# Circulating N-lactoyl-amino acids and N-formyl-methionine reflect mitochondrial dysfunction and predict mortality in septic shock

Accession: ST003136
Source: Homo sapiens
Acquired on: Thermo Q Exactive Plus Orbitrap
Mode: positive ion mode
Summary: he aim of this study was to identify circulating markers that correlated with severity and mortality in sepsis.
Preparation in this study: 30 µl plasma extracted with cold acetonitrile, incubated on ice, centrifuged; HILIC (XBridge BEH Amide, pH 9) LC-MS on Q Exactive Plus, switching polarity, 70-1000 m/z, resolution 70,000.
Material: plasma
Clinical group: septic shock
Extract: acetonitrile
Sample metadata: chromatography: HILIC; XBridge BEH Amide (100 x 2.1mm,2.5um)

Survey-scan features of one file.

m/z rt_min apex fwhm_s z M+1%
136.048 3.22 1.3e7 7 1 3
249.107 3.24 8.0e6 8 1 10
114.053 3.24 2.8e6 12 - -
114.080 3.24 2.6e6 14 - -
227.125 3.26 4.6e8 10 1 9
228.122 3.26 9.7e6 10 1 5
114.066 3.28 2.2e9 10 1 0
115.069 3.28 9.8e7 10 1 2
115.063 3.28 2.5e7 12 1 5
385.149 3.28 2.2e6 26 1 24
425.189 3.35 2.0e6 7 1 20
166.072 3.37 3.3e6 10 1 9
370.208 3.37 2.3e6 17 1 21
312.130 3.39 6.0e6 9 1 12
122.096 3.39 4.4e6 5 - -
257.150 3.45 1.1e7 7 1 12
247.092 3.45 5.8e6 8 1 8
115.050 3.45 4.6e6 8 1 4
260.186 3.45 2.9e6 8 1 13
181.061 3.45 2.1e6 8 1 8
100.112 3.47 1.1e7 5 1 8
116.107 3.49 1.1e7 5 1 6
271.092 3.49 7.4e6 8 1 12
181.053 3.57 1.7e7 8 1 6
84.044 3.57 4.0e6 7 - -
150.113 3.57 3.7e6 7 1 6
129.066 3.57 3.4e6 7 - -
163.042 3.57 2.9e6 8 1 7
167.091 3.59 3.4e6 12 1 7
338.050 3.59 2.9e6 17 - -
442.153 3.59 2.4e6 16 1 21
404.191 3.61 1.8e7 5 1 20
245.150 3.61 1.1e7 5 1 12
193.122 3.61 2.4e6 5 1 11
243.134 3.63 6.0e7 7 1 12
265.118 3.66 1.4e9 6 1 14
130.050 3.66 1.3e8 6 1 5
248.092 3.66 3.2e7 6 1 13
91.054 3.66 2.7e7 5 1 8
84.044 3.66 2.6e7 6 1 2
247.108 3.66 1.9e7 6 1 14
129.066 3.66 1.9e7 6 1 4
287.100 3.66 1.6e7 5 1 14
147.076 3.66 1.2e7 5 1 5
136.076 3.66 1.0e7 6 1 9
364.161 3.66 8.0e6 6 1 15
323.171 3.66 8.0e6 13 1 18
170.045 3.66 6.9e6 6 1 8
551.211 3.66 4.5e6 3 1 31
171.076 3.66 3.5e6 6 1 8
378.177 3.66 2.2e6 10 1 23
101.071 3.66 2.2e6 6 - -
95.013 3.66 2.1e6 3 1 10
303.074 3.66 2.1e6 3 - -
219.113 3.66 2.0e6 6 1 12
332.243 3.66 1.9e6 8 1 22
460.275 3.68 1.4e7 5 1 17
504.301 3.68 8.1e6 5 1 23
711.070 3.68 5.2e6 19 1 11
304.129 3.68 5.2e6 5 1 13
548.327 3.68 4.9e6 5 1 23
715.064 3.68 4.4e6 20 1 9
335.067 3.68 4.1e6 7 - -
709.073 3.68 2.5e6 20 1 13
340.047 3.68 2.4e6 17 - -
592.353 3.68 2.2e6 5 1 27
313.085 3.70 1.8e8 5 1 14
372.223 3.70 2.2e7 5 1 17
88.087 3.70 2.0e7 5 1 4
416.249 3.70 1.8e7 5 1 19
302.123 3.70 4.8e6 5 1 16
208.043 3.70 4.0e6 5 - -
157.061 3.70 4.0e6 3 - -
269.059 3.70 3.9e6 5 1 7
266.116 3.70 3.0e6 10 - -
271.075 3.70 2.9e6 5 - -
468.153 3.70 2.5e6 3 1 19
140.016 3.70 2.2e6 5 - -
328.196 3.72 2.1e7 5 1 12
100.051 3.72 1.1e7 5 1 3
169.061 3.72 8.5e6 9 - -
199.083 3.72 5.0e6 12 1 7
181.072 3.72 3.5e6 12 1 9
304.212 3.72 3.4e6 7 1 19
259.050 3.72 2.2e6 5 - -
284.170 3.74 1.1e7 5 1 13
255.098 3.74 5.3e6 5 1 13
567.164 3.74 2.9e6 6 1 26
550.138 3.74 2.4e6 6 1 28
130.061 3.76 2.5e7 8 1 5
88.087 3.76 1.4e7 7 - -
394.172 3.76 4.4e6 7 1 18
310.176 3.76 3.2e6 15 1 20
121.029 3.78 4.0e7 6 1 7
196.061 3.78 1.9e7 6 1 9
175.071 3.78 9.0e6 8 1 7
271.092 3.78 4.7e6 8 1 12
268.075 3.78 4.3e6 8 1 11
240.144 3.78 3.2e6 5 - -
175.075 3.78 2.4e6 6 1 12
255.227 3.80 4.0e7 7 1 11
162.055 3.84 5.2e6 6 1 9
146.027 3.84 3.7e6 6 1 5
274.119 3.84 3.3e6 5 1 14
266.139 3.86 2.9e6 7 - -
148.097 3.88 1.1e7 6 1 6
246.170 3.88 4.5e6 7 1 12
174.033 3.88 2.6e6 8 1 6
431.181 3.90 3.2e6 6 1 26
263.103 3.94 3.7e6 6 1 13
285.085 3.94 1.9e6 6 1 14
100.076 3.96 2.7e6 6 - -
174.113 3.96 2.1e6 6 1 8
162.022 3.98 2.1e6 6 - -
522.154 4.02 2.0e6 5 1 25
175.071 4.04 7.6e7 9 1 6
205.097 4.06 2.4e7 7 1 12
188.071 4.06 1.6e7 7 1 12
271.075 4.06 5.1e6 6 1 12
351.031 4.06 3.3e6 6 1 10
276.017 4.08 9.4e6 5 1 8
118.123 4.08 3.9e6 7 1 6
126.012 4.08 3.2e6 6 - -
293.044 4.08 2.2e6 6 - -
259.050 4.10 1.4e8 6 1 8
287.160 4.10 4.4e6 5 1 13
166.086 4.12 1.6e8 6 1 10
120.081 4.12 6.7e7 7 1 8
192.105 4.12 8.2e6 6 1 8
103.054 4.12 4.7e6 6 1 8
622.364 4.12 2.6e6 6 1 32
235.173 4.14 4.6e7 6 1 11
281.113 4.14 4.6e7 5 1 14
303.095 4.14 1.6e7 6 1 13
160.097 4.14 1.4e7 5 1 7
209.092 4.14 9.7e6 7 1 10
578.338 4.14 7.1e6 5 1 26
455.177 4.14 5.5e6 5 1 20
175.078 4.14 4.3e6 6 1 8
446.192 4.14 4.0e6 5 1 26
339.166 4.14 3.9e6 5 1 15
583.201 4.14 2.5e6 3 - -
472.211 4.14 2.3e6 5 - -
130.050 4.14 2.0e6 5 - -
192.065 4.14 2.0e6 7 1 13
534.312 4.16 1.3e7 6 1 25
232.154 4.16 4.1e6 8 1 11
319.069 4.16 2.6e6 6 1 14
591.317 4.16 2.3e6 8 1 36
490.286 4.18 1.9e7 6 1 20
154.050 4.18 2.4e6 5 - -
263.110 4.18 2.1e6 7 1 10
246.108 4.20 2.7e7 6 1 10
446.259 4.20 2.1e7 5 1 21
86.096 4.20 1.7e7 3 - -
74.071 4.20 6.0e6 6 1 2
402.233 4.22 3.3e7 5 1 17
407.189 4.22 2.4e6 5 1 18
304.161 4.22 2.0e6 7 1 10
132.102 4.24 2.7e8 7 1 0
86.096 4.24 4.7e7 6 1 6
358.207 4.24 2.4e7 5 1 15
133.105 4.24 1.8e7 7 1 2
363.162 4.24 3.1e6 5 1 16
314.181 4.27 1.1e7 6 1 15
297.154 4.27 2.8e6 6 1 14
319.136 4.27 2.3e6 6 1 13
577.185 4.29 4.9e7 6 1 31
94.065 4.29 5.7e6 5 - -
115.087 4.29 5.0e6 9 1 5
267.059 4.29 3.8e6 8 1 10
380.095 4.29 2.6e6 5 1 14
196.061 4.29 2.3e6 6 1 10
253.128 4.31 1.2e7 6 1 11
270.155 4.31 1.1e7 6 1 11
275.110 4.31 6.9e6 6 1 10
576.106 4.31 4.1e6 6 1 29
396.072 4.31 3.6e6 6 1 15
505.185 4.31 2.3e6 5 1 19
202.119 4.33 5.3e7 9 1 9
481.132 4.33 2.6e7 6 1 21
241.070 4.33 2.0e7 6 2 21
391.117 4.33 5.4e6 5 1 19
565.185 4.33 3.4e6 6 1 28
198.058 4.33 3.2e6 5 - -
314.123 4.35 5.0e6 5 1 14
503.114 4.35 3.7e6 7 1 21
276.181 4.35 2.2e6 6 1 14
246.109 4.37 4.3e7 7 1 10
209.102 4.37 9.4e6 5 1 9
231.084 4.37 6.0e6 5 1 8
94.065 4.39 5.5e7 8 1 0
95.069 4.39 3.6e6 11 1 3
268.090 4.41 2.3e6 10 1 9
86.096 4.43 5.3e7 6 1 0
408.084 4.43 7.3e6 8 1 20
199.063 4.43 4.8e6 6 1 5
87.100 4.43 3.0e6 6 1 2
221.045 4.45 3.2e6 6 1 6
158.081 4.45 2.4e6 5 - -
172.097 4.47 2.2e6 6 1 9
186.112 4.47 2.0e6 6 1 9
146.081 4.51 3.1e7 5 1 7
244.079 4.51 7.0e6 8 1 8
74.071 4.51 3.6e6 6 - -
129.102 4.51 3.3e6 6 1 7
187.058 4.51 2.9e6 6 - -
262.038 4.51 2.6e6 10 1 11
128.071 4.51 2.6e6 6 1 7
139.050 4.51 2.4e6 6 - -
104.106 4.51 2.2e6 5 - -
86.060 4.53 5.3e7 5 1 5
168.063 4.53 2.7e7 5 1 6
158.118 4.53 2.1e6 6 1 7
150.058 4.55 3.7e7 6 1 6
221.158 4.55 2.8e7 5 1 10
133.032 4.55 9.7e6 6 1 6
218.139 4.55 8.3e6 5 1 10
246.095 4.55 2.7e6 5 - -
175.071 4.55 2.3e6 5 - -
104.107 4.57 1.1e8 6 - -
86.096 4.59 6.7e6 8 - -
503.114 4.59 5.6e6 12 1 23
374.035 4.59 2.7e6 11 1 16
481.132 4.61 1.7e8 6 1 23
241.070 4.61 1.7e8 7 2 21
242.068 4.61 1.5e7 6 2 21
86.096 4.61 7.7e6 5 - -
396.043 4.61 3.0e6 5 1 18
961.257 4.61 2.7e6 6 1 53
598.211 4.63 5.3e6 5 1 25
118.086 4.65 5.6e8 7 1 0
235.165 4.65 1.1e8 5 1 11
221.186 4.65 4.5e7 7 1 11
257.147 4.65 1.6e7 6 1 11
104.107 4.67 2.3e8 8 - -
119.090 4.67 3.1e7 7 1 2
140.068 4.67 1.0e7 6 1 6
144.102 4.69 4.0e6 5 1 14
176.139 4.71 8.1e6 6 1 7
94.065 4.71 7.4e6 4 - -
211.071 4.71 4.6e6 6 1 10
94.065 4.75 2.1e7 6 1 6
375.140 4.75 6.1e6 7 1 15
136.076 4.75 4.5e6 4 1 13
104.107 4.77 4.1e8 8 1 5
182.081 4.77 4.3e7 6 1 9
165.055 4.77 6.7e6 6 1 11
380.095 4.77 5.9e6 6 1 18
539.187 4.77 4.9e6 5 1 23
123.044 4.77 2.3e6 5 1 6
509.177 4.81 3.2e7 6 1 24
286.128 4.81 3.6e6 6 1 13
138.055 4.83 1.7e8 5 1 8
350.085 4.83 4.1e7 7 1 15
246.108 4.83 2.0e7 7 1 11
677.180 4.83 2.1e6 7 1 30
404.617 4.83 2.0e6 6 2 44
345.129 4.85 1.1e8 7 1 15
152.071 4.85 7.9e7 6 1 8
328.103 4.85 4.4e7 7 1 15
386.156 4.85 1.9e7 8 1 13
110.060 4.85 1.6e7 6 1 6
563.169 4.85 1.0e7 6 1 27
655.198 4.85 3.5e6 5 1 37
445.182 4.87 8.9e7 6 1 21
72.081 4.87 1.9e7 5 1 5
475.192 4.87 2.7e6 5 1 22
155.081 4.87 2.6e6 6 1 8
72.081 4.89 1.9e7 7 1 5
212.103 4.89 7.1e6 5 1 11
453.117 4.89 4.9e6 7 1 18
373.160 4.89 3.6e6 7 1 17
286.092 4.89 2.3e6 6 1 10
126.022 4.90 2.7e7 7 1 2
413.192 4.90 5.4e6 6 1 21
171.076 4.94 5.2e7 6 1 8
86.096 4.94 1.1e7 8 1 6
366.058 4.94 7.7e6 14 1 17
652.338 4.94 6.5e6 5 1 28
548.234 4.94 2.0e6 5 - -
204.123 4.96 2.5e8 6 1 10
207.142 4.96 1.1e8 6 1 9
104.071 4.96 2.3e7 6 1 4
146.081 4.96 4.8e6 5 1 6
224.113 4.96 2.3e6 12 1 9
608.312 4.98 1.8e7 5 1 25
70.065 4.98 2.8e6 4 - -
229.155 5.00 2.3e8 6 1 12
443.166 5.00 9.7e6 9 1 22
457.302 5.00 3.6e6 5 1 23
246.095 5.00 3.0e6 6 - -
95.060 5.00 2.5e6 6 - -
130.086 5.02 1.7e7 8 1 6
564.286 5.02 5.9e6 5 1 24
212.103 5.04 5.1e6 6 - -
199.069 5.04 4.4e6 6 - -
211.069 5.04 3.8e6 5 - -
565.185 5.04 2.6e6 6 1 27
116.071 5.06 8.7e8 7 1 0
117.074 5.06 5.0e7 7 1 2
70.065 5.06 1.9e7 7 1 7
241.155 5.06 1.9e7 6 1 12
137.071 5.06 5.7e6 8 1 8
86.097 5.06 5.5e6 6 - -
158.092 5.06 3.5e6 6 - -
372.047 5.06 2.5e6 5 - -
288.084 5.06 2.4e6 8 - -
160.108 5.06 2.1e6 6 - -
203.053 5.08 8.7e7 14 1 6
535.175 5.08 5.9e7 6 1 27
205.068 5.08 4.7e7 6 1 6
209.073 5.08 4.4e7 14 - -
118.086 5.08 7.1e6 15 - -
244.079 5.08 4.5e6 14 1 11
230.114 5.08 3.1e6 5 - -
182.048 5.08 2.1e6 7 - -
174.124 5.10 9.8e6 6 1 7
182.081 5.10 3.3e6 13 - -
208.069 5.10 2.9e6 14 - -
250.099 5.10 2.4e6 14 - -
497.120 5.10 2.3e6 5 - -
198.087 5.12 7.0e6 5 1 8
240.095 5.12 4.8e6 5 - -
141.066 5.14 9.2e7 7 1 6
147.047 5.14 1.9e7 6 1 6
164.074 5.14 1.5e7 6 1 6
272.076 5.14 1.1e7 5 1 12
282.120 5.14 1.1e7 6 1 10
248.149 5.14 5.0e6 6 1 13
157.061 5.14 3.7e6 13 1 8
96.044 5.14 2.1e6 6 - -
204.134 5.16 4.9e7 8 1 8
123.055 5.16 1.3e7 5 1 6
312.111 5.16 3.9e6 6 - -
390.085 5.16 3.3e6 6 1 15
241.070 5.16 2.5e6 10 2 32
418.126 5.16 2.1e6 5 1 23
247.093 5.18 2.0e8 6 1 10
414.054 5.18 3.6e7 5 1 15
198.097 5.18 7.6e6 8 1 5
180.087 5.18 3.8e6 8 1 6
370.064 5.18 3.4e6 5 1 13
458.202 5.18 3.0e6 6 - -
463.157 5.19 3.0e6 5 1 25
269.074 5.19 2.8e6 7 1 13
104.071 5.21 3.1e7 5 1 5
277.089 5.21 4.1e6 6 1 9
132.066 5.21 2.6e6 6 - -
106.086 5.23 2.0e7 3 1 5
164.092 5.23 4.7e6 6 1 6
146.093 5.25 1.3e7 5 1 5
343.064 5.25 7.3e6 5 1 14
132.077 5.25 5.3e6 6 - -
413.141 5.25 4.3e6 5 1 17
202.082 5.25 3.9e6 5 1 8
263.074 5.25 3.8e6 7 1 7
240.062 5.25 3.7e6 5 - -
205.118 5.25 2.4e6 7 1 8
344.134 5.25 2.2e6 6 1 14
271.093 5.25 2.0e6 5 1 13
269.125 5.27 4.4e7 5 1 11
551.169 5.27 9.8e6 6 1 28
280.139 5.27 5.9e6 5 1 10
286.159 5.27 3.0e6 5 - -
302.121 5.27 2.3e6 5 - -
169.036 5.29 4.8e6 5 - -
592.317 5.29 3.7e6 5 1 29
245.161 5.29 2.0e6 7 - -
346.222 5.31 4.3e6 5 1 19
267.120 5.31 3.7e6 6 1 12
233.063 5.31 3.4e6 5 1 7
122.081 5.31 2.7e6 17 1 5
295.129 5.31 2.6e6 5 - -
548.291 5.33 1.0e7 5 1 23
131.118 5.33 6.0e6 8 1 7
114.091 5.33 4.4e6 8 1 6
344.207 5.33 3.8e6 6 1 17
277.089 5.33 3.3e6 5 - -
417.198 5.33 3.1e6 6 1 16
134.081 5.33 2.2e6 8 1 6
215.139 5.33 2.1e6 20 1 12
555.054 5.35 3.9e7 5 1 22
123.055 5.35 7.3e6 5 1 5
577.035 5.35 5.4e6 5 - -
90.055 5.35 3.9e6 6 - -
273.108 5.37 1.8e8 5 1 12
504.265 5.37 2.2e7 5 1 22
293.063 5.37 2.8e6 7 - -
565.185 5.37 2.7e6 5 1 30
143.082 5.39 1.6e7 5 1 6
525.194 5.39 7.1e6 5 - -
460.239 5.39 6.2e6 5 1 23
481.168 5.41 7.4e6 4 - -
181.037 5.41 3.7e6 5 - -
519.124 5.41 3.4e6 4 - -
557.080 5.43 4.7e6 4 1 20
513.054 5.47 8.5e6 5 1 18
611.031 5.47 4.7e6 5 1 18
416.213 5.47 2.1e6 6 1 18
